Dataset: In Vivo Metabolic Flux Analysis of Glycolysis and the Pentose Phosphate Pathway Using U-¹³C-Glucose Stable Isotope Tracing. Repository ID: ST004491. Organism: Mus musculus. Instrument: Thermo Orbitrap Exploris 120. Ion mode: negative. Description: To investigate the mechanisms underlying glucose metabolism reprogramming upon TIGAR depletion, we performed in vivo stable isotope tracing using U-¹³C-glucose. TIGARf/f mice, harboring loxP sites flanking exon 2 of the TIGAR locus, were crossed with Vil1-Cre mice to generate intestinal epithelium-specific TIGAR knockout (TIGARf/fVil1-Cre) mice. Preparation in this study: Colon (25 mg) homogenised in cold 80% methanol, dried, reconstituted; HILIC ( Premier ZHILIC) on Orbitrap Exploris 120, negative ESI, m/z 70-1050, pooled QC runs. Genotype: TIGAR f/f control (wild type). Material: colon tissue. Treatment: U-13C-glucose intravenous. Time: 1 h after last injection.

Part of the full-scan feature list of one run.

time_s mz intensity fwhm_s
79 150.023 5.7e5 1
79 210.008 9.0e5 3
79 197.023 5.6e5 3
79 342.987 3.6e5 2
79 379.101 3.4e5 2
79 307.061 2.8e5 4
79 168.989 3.3e5 5
80 112.052 5.3e5 5
80 327.987 2.7e5 2
80 369.038 2.3e5 3
80 375.042 1.6e5 3
80 309.026 1.1e6 3
80 92.025 7.8e5 2
80 136.028 4.0e5 2
80 192.990 2.7e5 4
80 234.957 1.6e6 2
80 220.009 1.2e6 3
80 121.030 3.8e5 2
80 232.999 3.3e5 4
80 218.023 2.9e5 4
80 326.989 2.7e5 3
80 391.016 2.5e5 3
80 235.983 2.5e5 4
80 235.957 1.9e5 2
81 112.052 6.4e5 4
81 119.947 1.9e5 12
81 146.966 8.6e5 4
81 136.028 3.1e5 2
81 194.906 2.8e5 5
81 251.970 2.1e5 5
82 299.025 3.9e5 4
82 250.972 2.6e5 5
83 254.948 2.7e5 10
83 154.947 5.9e5 8
83 172.958 4.3e5 8
83 196.994 2.1e5 7
84 236.992 4.1e5 9
84 146.966 7.2e5 1
85 110.976 1.4e6 2
85 146.966 7.8e5 1
